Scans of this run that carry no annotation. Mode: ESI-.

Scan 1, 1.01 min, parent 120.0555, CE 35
Mz <- c(61.987, 65.013, 74.891, 77.962, 79.029, 86.070, 108.907, 120.056)
intensity <- c(17, 24, 14, 19, 49, 14, 13, 1000)

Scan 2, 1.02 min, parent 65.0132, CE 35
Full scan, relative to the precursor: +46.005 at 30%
Mz <- c(64.006, 64.969, 65.013)
intensity <- c(23, 8, 1000)

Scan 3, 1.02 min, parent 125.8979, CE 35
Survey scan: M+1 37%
Mz <- c(65.890, 72.051, 82.042, 125.899)
intensity <- c(45, 44, 40, 1000)

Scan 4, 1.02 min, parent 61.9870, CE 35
Mz <- c(61.987, 61.995)
intensity <- c(1000, 206)

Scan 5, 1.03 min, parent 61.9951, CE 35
Mz <- c(61.987, 61.995)
intensity <- c(1000, 203)

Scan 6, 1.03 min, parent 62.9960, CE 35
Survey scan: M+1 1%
Mz <- c(60.992, 62.996)
intensity <- c(5, 1000)

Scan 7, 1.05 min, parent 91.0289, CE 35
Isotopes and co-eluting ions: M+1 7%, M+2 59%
Mz <- c(50.002, 59.966, 64.018, 65.013, 69.970, 74.990, 75.961, 91.029)
intensity <- c(269, 27, 44, 15, 10, 183, 23, 1000)

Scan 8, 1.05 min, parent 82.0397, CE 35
Mz <- c(64.018, 65.997, 66.009, 66.017, 66.958, 71.883, 71.904, 82.040)
intensity <- c(63, 107, 99, 23, 114, 20, 22, 1000)

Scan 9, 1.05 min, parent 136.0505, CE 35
Mz <- c(50.073, 63.961, 65.013, 65.997, 67.029, 75.095, 96.032, 109.039, 118.040, 136.051)
intensity <- c(141, 209, 395, 316, 259, 163, 288, 184, 215, 1000)

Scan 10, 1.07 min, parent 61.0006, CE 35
Mz <- c(60.992)
intensity <- c(1000)

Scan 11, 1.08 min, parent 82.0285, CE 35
Mz <- c(64.018, 65.997, 66.009, 66.010, 66.017, 66.093, 66.958, 82.029)
intensity <- c(56, 82, 100, 22, 21, 18, 84, 1000)

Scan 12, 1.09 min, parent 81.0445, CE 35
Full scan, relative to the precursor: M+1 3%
Mz <- c(64.018, 65.013, 81.045)
intensity <- c(58, 171, 1000)

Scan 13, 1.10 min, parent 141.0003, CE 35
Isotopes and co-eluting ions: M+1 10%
Mz <- c(63.961, 65.920, 74.993, 92.954, 93.033, 117.945, 141.000)
intensity <- c(321, 50, 1000, 52, 65, 51, 293)

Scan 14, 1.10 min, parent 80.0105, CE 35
Mz <- c(54.948, 61.970, 63.961, 65.971)
intensity <- c(777, 1000, 824, 766)

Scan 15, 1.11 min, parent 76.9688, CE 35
Mz <- c(59.966, 59.984, 76.969)
intensity <- c(29, 84, 1000)

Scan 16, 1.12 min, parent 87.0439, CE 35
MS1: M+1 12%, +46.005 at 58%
Mz <- c(51.375, 55.866, 57.324, 69.424, 72.280, 75.160, 82.569, 87.044)
intensity <- c(29, 30, 30, 30, 34, 42, 31, 1000)

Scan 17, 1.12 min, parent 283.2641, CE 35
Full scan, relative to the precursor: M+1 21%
Mz <- c(218.028, 283.264)
intensity <- c(8, 1000)

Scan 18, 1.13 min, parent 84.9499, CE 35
Mz <- c(68.955, 84.950)
intensity <- c(51, 1000)

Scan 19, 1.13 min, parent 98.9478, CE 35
Mz <- c(51.992, 52.897, 55.037, 57.033, 65.918, 68.884, 71.102, 82.953, 92.881, 98.948)
intensity <- c(7, 6, 5, 6, 6, 7, 6, 24, 7, 1000)

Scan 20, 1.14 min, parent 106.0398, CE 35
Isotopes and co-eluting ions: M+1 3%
Mz <- c(59.995, 64.018, 65.013, 75.905, 79.029, 106.040)
intensity <- c(25, 123, 151, 5, 6, 1000)

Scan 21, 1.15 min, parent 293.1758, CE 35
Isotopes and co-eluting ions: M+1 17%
Mz <- c(61.987, 71.013, 79.956, 96.959, 146.965, 192.115, 193.159, 220.146, 221.154, 223.046, 236.105, 293.178)
intensity <- c(95, 54, 21, 24, 54, 37, 30, 419, 1000, 34, 806, 273)

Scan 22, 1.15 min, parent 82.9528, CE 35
Mz <- c(66.958, 82.953)
intensity <- c(50, 1000)

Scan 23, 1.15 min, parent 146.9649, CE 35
Mz <- c(61.987, 105.045, 119.024)
intensity <- c(1000, 39, 22)

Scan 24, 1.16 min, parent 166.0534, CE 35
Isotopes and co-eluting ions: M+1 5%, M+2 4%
Mz <- c(79.956, 80.964, 166.054)
intensity <- c(465, 33, 1000)

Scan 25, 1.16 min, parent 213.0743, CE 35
Mz <- c(63.961, 64.969, 65.957, 65.968, 66.965, 92.049, 93.053, 136.043, 137.046, 141.001, 142.004, 146.097, 147.100, 148.112, 149.116, 156.012, 157.015, 213.078)
intensity <- c(101, 212, 5, 13, 11, 29, 36, 25, 16, 33, 49, 10, 74, 17, 116, 14, 21, 1000)

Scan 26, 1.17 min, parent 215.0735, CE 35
Mz <- c(65.957, 66.965, 92.049, 93.053, 93.976, 138.039, 139.036, 139.042, 142.996, 144.000, 144.008, 147.100, 149.116, 158.007, 159.011, 171.019, 215.074)
intensity <- c(114, 212, 29, 43, 6, 23, 5, 21, 36, 47, 44, 83, 138, 18, 23, 13, 1000)

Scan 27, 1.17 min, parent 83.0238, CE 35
Mz <- c(66.958, 83.024)
intensity <- c(438, 1000)

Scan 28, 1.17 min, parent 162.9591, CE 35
Mz <- c(56.995, 61.987, 82.040, 100.984, 121.051, 122.966, 136.051, 140.977, 162.959)
intensity <- c(1000, 51, 62, 22, 216, 375, 45, 267, 79)

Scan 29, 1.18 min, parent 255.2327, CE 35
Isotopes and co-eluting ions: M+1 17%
Mz <- c(255.233)
intensity <- c(1000)

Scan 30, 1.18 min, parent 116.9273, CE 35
Mz <- c(73.028, 90.009, 99.925, 116.927)
intensity <- c(9, 12, 193, 1000)

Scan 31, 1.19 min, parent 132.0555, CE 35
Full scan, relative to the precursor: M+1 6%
Mz <- c(64.018, 65.013, 65.902, 67.029, 75.000, 77.013, 81.045, 86.102, 91.029, 93.000, 105.045, 112.841, 132.056)
intensity <- c(55, 132, 49, 598, 51, 85, 191, 63, 1000, 73, 239, 44, 742)

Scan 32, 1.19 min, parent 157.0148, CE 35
Mz <- c(65.013, 74.993, 78.972, 79.956, 79.980, 81.976, 89.013, 90.970, 91.029, 92.049, 93.053, 113.060, 113.096, 115.029, 116.928, 130.040, 134.972, 157.015)
intensity <- c(57, 62, 49, 14, 66, 12, 26, 292, 26, 148, 549, 23, 12, 44, 23, 211, 12, 1000)

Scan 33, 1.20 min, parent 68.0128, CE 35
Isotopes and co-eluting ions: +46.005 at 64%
Mz <- c(50.002, 60.123, 60.786, 65.997, 68.013)
intensity <- c(442, 11, 15, 26, 1000)

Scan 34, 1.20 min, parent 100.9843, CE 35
Mz <- c(56.995, 58.029, 60.992, 74.000, 74.993, 82.020, 84.950)
intensity <- c(1000, 147, 483, 138, 338, 130, 222)

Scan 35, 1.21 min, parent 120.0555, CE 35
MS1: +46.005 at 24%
Mz <- c(59.938, 61.987, 65.997, 79.029, 93.008, 94.092, 94.873, 105.032, 109.845, 120.056)
intensity <- c(17, 41, 20, 50, 13, 17, 17, 21, 19, 1000)

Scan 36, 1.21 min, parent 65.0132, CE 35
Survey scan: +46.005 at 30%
Mz <- c(63.961, 64.006, 64.969, 64.989, 65.013)
intensity <- c(6, 21, 15, 8, 1000)

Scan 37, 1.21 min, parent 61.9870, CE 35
Mz <- c(61.987, 61.995)
intensity <- c(1000, 229)

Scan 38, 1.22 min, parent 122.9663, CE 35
Mz <- c(56.995, 58.029, 59.984, 64.018, 81.045, 82.029, 95.013, 96.044, 98.046)
intensity <- c(648, 217, 260, 123, 1000, 302, 97, 150, 92)

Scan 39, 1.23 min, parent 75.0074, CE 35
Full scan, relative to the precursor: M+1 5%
Mz <- c(53.975, 54.161, 59.966, 62.958, 71.776, 75.008)
intensity <- c(38, 35, 217, 39, 44, 1000)

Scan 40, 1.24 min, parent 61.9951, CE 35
Mz <- c(61.987, 61.995)
intensity <- c(1000, 232)

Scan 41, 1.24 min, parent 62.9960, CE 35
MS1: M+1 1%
Mz <- c(60.992, 62.996)
intensity <- c(5, 1000)

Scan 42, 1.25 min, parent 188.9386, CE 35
Mz <- c(56.995, 59.984, 65.013, 82.040, 82.953, 106.040, 120.056, 147.067, 162.959, 188.939)
intensity <- c(965, 169, 21, 28, 92, 38, 24, 49, 30, 1000)

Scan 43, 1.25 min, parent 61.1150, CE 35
Mz <- c(60.992)
intensity <- c(1000)

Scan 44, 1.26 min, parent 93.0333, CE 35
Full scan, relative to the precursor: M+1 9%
Mz <- c(65.013, 65.038, 65.997, 66.034, 69.088, 73.010, 74.990, 87.078, 93.033)
intensity <- c(40, 16, 17, 7, 6, 43, 17, 6, 1000)

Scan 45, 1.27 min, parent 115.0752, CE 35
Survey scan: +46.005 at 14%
Mz <- c(64.919, 71.013, 71.049, 73.039, 74.918, 94.920, 97.930, 104.966, 115.075)
intensity <- c(48, 94, 112, 168, 51, 48, 164, 45, 1000)

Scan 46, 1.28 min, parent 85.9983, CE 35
Mz <- c(65.689, 71.980, 75.192, 85.998)
intensity <- c(28, 32, 29, 1000)

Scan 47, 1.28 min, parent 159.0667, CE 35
Mz <- c(61.987, 65.013, 74.993, 78.918, 89.013, 90.009, 91.029, 93.053, 95.975, 97.065, 106.040, 115.075, 118.040, 118.941, 119.048, 132.056, 136.951, 159.067)
intensity <- c(99, 462, 86, 1000, 52, 84, 101, 147, 52, 53, 296, 90, 200, 251, 101, 532, 61, 713)

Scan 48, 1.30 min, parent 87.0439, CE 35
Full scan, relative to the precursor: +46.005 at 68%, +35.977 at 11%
Mz <- c(71.939, 77.931, 87.044)
intensity <- c(37, 33, 1000)

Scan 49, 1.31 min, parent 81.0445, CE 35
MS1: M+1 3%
Mz <- c(64.018, 65.013, 81.045)
intensity <- c(58, 191, 1000)

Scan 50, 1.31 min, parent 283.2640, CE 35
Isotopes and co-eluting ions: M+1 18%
Mz <- c(283.138, 283.264)
intensity <- c(13, 1000)

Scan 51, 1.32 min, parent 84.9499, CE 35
Mz <- c(68.955, 84.950)
intensity <- c(50, 1000)

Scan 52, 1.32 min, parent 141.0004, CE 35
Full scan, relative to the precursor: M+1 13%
Mz <- c(63.961, 74.993, 86.060, 124.927, 141.000)
intensity <- c(310, 1000, 59, 53, 214)

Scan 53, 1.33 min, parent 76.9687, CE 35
Mz <- c(59.966, 59.984, 76.969)
intensity <- c(35, 72, 1000)

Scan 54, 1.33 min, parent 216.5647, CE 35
Mz <- c(65.013, 65.966, 66.965, 67.973, 68.969, 79.060, 92.881, 105.045, 141.028, 144.008, 146.097, 149.907, 179.064)
intensity <- c(490, 465, 456, 398, 418, 468, 432, 444, 503, 1000, 477, 486, 447)

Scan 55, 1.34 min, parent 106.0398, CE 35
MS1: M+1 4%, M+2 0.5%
Mz <- c(59.995, 64.018, 65.013, 79.029, 106.040)
intensity <- c(15, 110, 143, 6, 1000)

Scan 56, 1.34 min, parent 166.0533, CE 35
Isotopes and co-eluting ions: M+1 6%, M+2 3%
Mz <- c(79.956, 80.964, 166.053)
intensity <- c(469, 37, 1000)

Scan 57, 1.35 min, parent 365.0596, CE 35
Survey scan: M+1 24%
Mz <- c(79.956, 161.020, 181.026, 201.033, 205.010, 218.768, 218.779, 221.039, 225.016, 241.046, 245.023, 259.107, 265.029, 285.036, 305.042, 325.048, 345.054, 365.060)
intensity <- c(77, 158, 287, 312, 96, 49, 192, 205, 162, 246, 112, 86, 254, 180, 103, 149, 148, 1000)

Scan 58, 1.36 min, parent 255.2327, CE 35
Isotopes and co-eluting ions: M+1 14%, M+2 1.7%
Mz <- c(255.106, 255.233)
intensity <- c(8, 1000)

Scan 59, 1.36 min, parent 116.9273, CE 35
Mz <- c(73.028, 90.009, 99.925, 116.927)
intensity <- c(9, 9, 198, 1000)

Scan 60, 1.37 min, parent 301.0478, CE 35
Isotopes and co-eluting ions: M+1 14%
Mz <- c(68.975, 69.062, 137.020, 157.026, 177.032, 179.075, 181.010, 197.039, 201.016, 221.022, 229.890, 241.029, 244.874, 257.154, 261.035, 281.042, 282.902, 301.048)
intensity <- c(17, 19, 60, 151, 89, 15, 76, 67, 28, 49, 18, 103, 23, 23, 143, 174, 19, 1000)

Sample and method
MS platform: Q Exactive
Latitude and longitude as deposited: 48.15 N, 123.01 W
Setting: Puget Sound seawater, 8 m depth, summer
Treatment: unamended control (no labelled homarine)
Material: marine particulate matter on filter
Method: HILIC negative mode DDA
Time: 0 hours
Title: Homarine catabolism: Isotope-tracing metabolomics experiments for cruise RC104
